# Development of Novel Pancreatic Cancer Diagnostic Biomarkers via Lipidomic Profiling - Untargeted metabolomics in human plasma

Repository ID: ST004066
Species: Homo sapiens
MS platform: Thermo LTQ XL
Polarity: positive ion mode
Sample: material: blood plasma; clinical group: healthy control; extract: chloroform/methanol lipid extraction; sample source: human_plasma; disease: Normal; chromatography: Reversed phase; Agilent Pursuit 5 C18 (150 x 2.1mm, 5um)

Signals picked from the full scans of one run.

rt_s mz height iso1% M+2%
12 171.098 3.7e5 - -
19 152.946 4.2e5 - -
23 171.098 3.8e5 - -
28 121.121 3.5e7 - -
41 171.098 3.6e5 - -
52 121.121 3.6e7 - -
52 171.098 3.8e5 - -
55 185.116 4.1e5 - -
61 115.256 6.8e5 - -
62 121.121 4.3e7 - -
62 77.159 4.2e5 - -
64 121.121 4.3e7 - -
65 138.906 1.2e6 - -
66 203.052 8.0e6 - -
66 162.111 1.9e6 - -
66 80.947 1.8e6 - -
66 114.065 1.5e6 - -
66 96.921 9.6e5 - -
67 116.070 1.7e6 - -
68 281.171 2.7e6 - -
68 136.047 1.3e6 - -
70 219.025 3.3e6 - -
70 157.083 1.9e6 - -
70 83.046 9.1e6 - -
70 140.067 1.3e6 - -
72 217.103 2.1e6 - -
72 115.036 1.1e6 - -
72 90.976 4.3e6 - -
72 158.963 3.4e6 - -
73 118.086 4.2e6 - -
73 226.950 3.0e6 - -
73 242.924 1.7e6 - -
73 106.950 1.5e6 - -
73 135.002 1.3e6 - -
74 174.937 1.1e6 - -
78 132.101 8.5e6 - -
78 166.085 2.2e6 - -
79 205.096 1.1e6 - -
80 245.135 2.0e6 - -
85 145.016 1.8e6 - -
86 205.074 1.9e6 - -
88 229.140 5.7e6 - -
88 207.158 4.7e6 - -
89 224.184 2.0e6 - -
90 359.202 2.4e6 - -
90 391.228 1.8e6 - -
97 405.244 1.1e6 - -
97 373.218 8.4e5 - -
102 121.121 3.8e7 7 -
102 377.261 7.7e6 10 -
102 79.075 3.9e6 - -
102 104.114 1.3e6 - -
103 61.064 1.1e7 - -
105 376.257 3.4e7 - -
105 393.284 2.5e7 21 -
105 398.239 8.6e6 21 -
105 421.315 7.7e5 - -
108 419.259 7.7e5 - -
112 327.006 4.5e5 - -
115 195.035 3.6e5 - -
117 286.142 2.3e6 - -
121 189.096 4.6e5 - -
124 62.068 4.7e5 - -
128 316.247 5.7e5 - -
129 392.252 5.5e5 - -
133 135.101 1.3e6 - -
133 199.168 7.0e5 - -
138 172.169 4.0e5 - -
141 157.083 7.4e5 - -
141 244.226 5.8e5 - -
141 249.181 5.3e5 - -
143 191.178 4.6e5 - -
143 189.096 3.3e5 - -
147 103.111 1.8e7 - -
147 195.035 4.6e5 - -
147 62.068 4.6e5 - -
147 149.116 4.8e5 - -
150 83.046 6.3e5 - -
151 219.194 9.1e5 - -
151 241.176 6.1e5 - -
151 236.221 4.7e5 - -
151 245.173 4.7e5 - -
155 195.035 3.8e5 - -
161 274.273 7.6e5 - -
167 365.207 1.2e6 - -
168 325.214 1.1e6 - -
171 313.142 1.1e6 - -
172 185.116 1.6e6 - -
173 259.189 2.0e7 16 -
173 281.171 6.4e6 14 -
173 276.216 1.9e6 - -
173 288.288 3.5e6 - -
174 279.158 6.5e6 - -
174 205.084 2.0e6 - -
176 149.022 1.4e6 - -
176 301.140 3.0e6 - -
176 280.161 1.1e6 - -
177 360.252 1.6e6 - -
177 365.207 1.0e6 - -
178 205.074 7.7e5 - -
178 145.016 6.9e5 - -
183 393.310 3.8e7 26 3
183 415.291 2.9e6 20 -
183 200.200 9.7e5 - -
189 279.231 7.6e5 - -
192 288.288 2.1e6 - -
192 290.283 3.9e6 22 -
194 273.205 9.3e5 - -
195 287.220 9.6e6 17 -
195 304.247 7.1e6 16 -
195 309.202 6.9e6 18 -
196 199.168 1.1e7 13 -
196 111.116 2.3e6 - -
199 247.226 9.6e5 - -
199 205.074 6.0e5 - -
200 145.016 4.4e5 - -
202 329.257 1.0e6 - -
203 83.046 4.1e5 - -
206 260.192 5.5e5 - -
207 490.288 6.4e5 - -
208 468.306 3.1e6 22 -
209 542.321 1.6e6 25 -
210 518.321 5.9e5 - -
210 301.215 2.4e6 - -
210 318.241 9.3e5 - -
211 323.197 1.3e6 - -
211 285.241 4.8e5 - -
212 304.247 4.1e5 - -
212 121.121 2.9e7 - -
212 303.230 4.4e5 - -
213 316.320 5.9e5 - -
216 494.321 4.0e6 25 -
216 516.304 8.5e5 - -
217 380.254 4.2e5 - -
218 195.035 4.7e5 - -
221 228.231 1.2e6 - -
223 568.337 1.8e6 31 -
223 482.322 5.4e5 - -
223 275.257 4.8e5 - -
224 544.337 2.0e6 25 -
225 336.324 7.3e5 - -
226 542.319 9.4e5 - -
227 520.337 1.2e7 27 4
227 200.200 1.4e6 - -
228 303.230 2.7e6 22 -
228 478.290 6.8e5 - -
228 325.212 6.6e5 - -
232 498.343 6.2e5 - -
233 344.256 5.9e6 22 -
233 327.230 4.3e6 21 -
233 349.212 2.4e6 - -
234 316.319 9.3e5 - -
235 546.353 5.0e5 - -
236 518.319 1.5e6 30 -
237 991.667 3.0e5 - -
239 496.337 3.6e7 26 4
239 115.270 3.2e5 - -
241 454.290 4.3e5 - -
242 199.168 3.0e5 - -
244 242.246 7.2e5 - -
244 522.353 1.3e7 28 4
246 544.335 1.3e6 - -
247 372.309 1.8e6 - -
247 377.264 8.8e5 - -
248 281.171 5.6e5 - -
248 214.252 9.0e5 - -
249 480.343 4.3e6 22 -
249 354.335 8.0e5 - -
250 256.262 1.0e7 16 -
250 278.244 9.7e5 - -
251 325.309 2.5e6 - -
251 343.319 1.5e6 - -
251 365.301 8.2e5 - -
252 510.353 1.9e6 - -
255 482.358 4.3e6 24 -
256 282.278 7.2e6 18 -
256 269.225 1.2e6 - -
258 228.231 2.2e7 15 -
258 346.273 5.0e6 22 -
258 508.374 1.8e6 - -
258 353.265 1.5e6 - -
258 351.228 1.4e6 - -
258 331.283 1.4e6 - -
258 348.309 1.3e6 - -
261 230.247 1.5e6 - -
262 283.273 2.6e6 - -
262 374.324 2.2e6 - -
262 379.280 1.5e6 - -
262 357.298 1.1e6 - -
262 308.293 1.1e6 - -
263 546.350 3.5e6 29 -
264 524.368 1.3e7 29 5
265 104.114 5.6e5 - -
267 482.322 4.6e5 - -
268 135.101 5.9e5 - -
269 318.314 9.2e5 - -
269 195.035 3.6e5 - -
270 316.319 9.6e5 - -
271 242.247 4.7e6 14 -
271 228.195 1.6e6 - -
271 244.189 6.4e5 - -
272 270.278 9.0e6 18 -
272 292.260 5.1e5 - -
274 334.309 1.7e6 - -
275 281.171 4.1e5 - -
275 371.313 5.3e5 - -
275 260.192 3.6e5 - -
278 284.293 1.0e7 18 -
278 306.275 6.3e6 18 -
278 381.296 1.3e6 - -
278 413.264 8.2e6 26 -
278 149.022 2.3e6 - -
278 279.158 1.2e6 - -
279 391.282 2.5e7 26 -
281 310.309 3.0e7 22 -
281 332.290 9.8e6 21 -
281 371.314 3.9e6 - -
281 473.315 1.5e6 - -
284 312.324 2.5e6 22 -
285 256.262 4.1e7 18 1
286 284.293 4.6e5 - -
289 336.324 4.1e6 24 -
289 311.304 1.7e6 17 -
289 199.168 2.7e5 - -
294 104.114 4.3e5 - -
295 122.125 1.0e6 - -
295 324.325 9.8e5 - -
295 325.309 3.6e5 - -
295 195.035 3.5e5 - -
296 157.083 2.1e5 - -
296 135.101 5.2e5 - -
296 281.171 3.5e5 - -
296 260.192 3.2e5 - -
296 371.314 2.1e5 - -
296 149.116 2.1e5 - -
299 774.561 3.5e5 - -
300 270.278 3.0e6 17 -
300 320.291 7.8e5 - -
301 298.309 5.8e6 20 -
302 822.561 2.6e5 - -
303 282.277 2.9e5 - -
305 312.325 9.7e5 - -
307 360.322 9.7e6 24 -
307 697.656 8.4e5 - -
308 675.673 2.5e6 45 -
308 772.691 8.8e5 - -
309 338.340 4.4e7 24 3
310 435.358 1.2e7 26 -
310 457.339 2.5e6 - -
310 424.340 1.2e6 - -
310 323.233 9.6e5 - -
313 340.355 3.4e6 25 -
316 445.365 9.9e5 - -
316 284.293 3.9e7 20 2
318 368.387 3.4e5 - -
320 298.309 1.9e6 19 -
321 157.082 2.3e5 - -
323 391.282 2.2e5 - -
323 352.355 2.6e5 - -
324 195.035 3.9e5 - -
324 104.114 3.6e5 - -
329 372.291 2.3e5 - -
329 199.168 2.2e5 - -
329 276.215 1.9e5 - -
329 279.157 1.7e5 - -
330 308.293 5.6e5 - -
330 149.116 2.3e5 - -
331 298.309 6.8e5 - -
331 135.101 5.8e5 - -
334 431.350 1.8e6 29 -
334 469.363 6.6e5 - -
334 312.325 4.9e5 - -
335 429.370 6.4e6 31 -
336 396.418 9.2e5 - -
338 340.356 3.2e6 23 -
338 531.405 5.0e5 - -
338 260.192 3.7e5 - -
338 362.338 3.6e5 - -
339 366.371 2.4e6 27 -
339 388.353 3.5e5 - -
339 326.340 3.1e5 - -
343 675.540 1.3e6 39 -
345 185.116 1.6e5 - -
346 322.309 2.2e5 - -
349 701.556 1.2e6 42 -
349 312.325 5.2e5 - -
350 396.418 5.0e5 - -
355 442.351 6.2e5 - -
355 209.051 4.2e5 - -
355 276.215 1.8e5 - -
355 410.434 1.8e5 - -
356 429.370 1.1e6 30 -
356 185.109 1.8e5 - -
358 730.535 3.4e5 - -
358 199.168 1.9e5 - -
360 689.556 4.4e5 38 -
362 756.550 2.8e5 - -
367 780.549 7.0e5 45 11
369 445.365 1.4e5 - -
372 424.449 4.1e5 - -
373 756.550 3.0e5 - -
374 782.566 3.0e5 46 -
374 757.553 1.4e5 - -
375 663.449 1.1e6 43 -
376 400.340 2.9e5 - -
376 680.477 1.7e5 - -
377 703.571 2.6e6 40 10
382 806.565 6.7e5 50 15
385 732.550 2.1e5 37 -
385 195.035 9.9e4 - -
385 729.587 9.6e4 - -
386 185.116 7.3e4 - -
388 782.567 7.0e5 43 13
388 149.116 7.8e4 - -
390 445.365 1.5e5 - -
393 808.581 7.9e4 - -
393 115.266 6.6e4 - -
395 758.566 1.3e6 47 12
397 149.116 6.1e4 - -
403 379.352 1.4e6 21 -
403 242.283 3.8e5 - -
403 195.035 1.6e5 - -
403 209.050 2.0e5 - -
403 185.092 1.3e5 - -
406 430.373 2.5e5 - -
410 429.370 8.0e5 - -
412 808.582 3.1e5 - -
412 784.581 1.9e6 46 -
413 792.587 4.2e5 - -
413 818.601 3.4e5 - -
413 810.597 4.7e5 - -
414 369.349 2.9e6 28 -
414 452.480 7.0e5 - -
414 742.570 1.2e6 53 -
415 61.064 4.1e6 - -
416 772.582 3.3e5 - -
417 768.587 1.5e6 51 -
417 426.355 1.5e6 29 -
418 258.278 9.6e5 16 -
418 104.114 2.7e5 - -
418 259.189 1.3e6 16 -
418 794.601 2.5e5 - -
419 281.171 2.5e5 - -
420 209.050 2.5e5 - -
420 195.035 2.1e5 - -
420 185.092 1.5e5 - -
420 149.116 1.2e5 - -
422 731.603 2.2e5 - -
422 835.599 1.0e5 - -
422 734.566 9.2e4 - -
424 834.597 1.8e5 - -
426 762.588 1.3e5 - -
428 760.582 1.0e6 45 -
435 810.596 2.9e5 49 -
435 143.045 9.8e4 - -
436 83.046 9.1e4 - -
436 185.092 1.3e5 - -
436 281.171 9.7e4 - -
443 786.596 9.2e5 44 12
452 258.278 8.1e5 16 -
452 610.537 1.5e5 - -
452 157.083 2.2e5 - -
452 143.045 1.5e5 - -
453 83.046 1.7e5 - -
455 185.097 2.1e5 - -
458 812.613 3.8e5 48 -
464 480.512 1.2e6 34 -
464 746.602 1.4e5 - -
466 636.553 2.6e5 - -
467 276.215 1.7e5 - -
467 438.464 1.5e5 - -
469 391.282 1.6e5 - -
469 185.116 1.6e5 - -
469 149.116 1.9e5 - -
472 185.092 5.8e5 - -
472 143.045 4.0e5 - -
472 115.014 2.2e5 - -
472 100.998 1.5e5 - -
473 157.061 1.6e5 - -
473 281.171 5.9e5 - -
473 171.098 1.4e5 - -
474 83.046 2.1e5 - -
476 759.633 3.1e5 43 -
476 421.399 1.2e5 - -
483 788.612 4.8e5 46 -
489 785.649 1.6e5 - -
491 185.103 1.4e5 - -
492 811.665 3.9e5 47 -
494 494.526 1.5e5 - -
497 143.045 2.9e5 - -
502 258.278 5.5e5 - -
502 612.553 4.2e5 - -
502 313.272 2.1e5 - -
503 199.168 1.7e5 - -
504 195.035 3.6e5 - -
504 391.282 2.7e5 - -
505 104.114 2.1e5 - -
506 260.192 3.4e5 - -
506 276.215 2.1e5 - -
507 638.568 3.8e5 - -
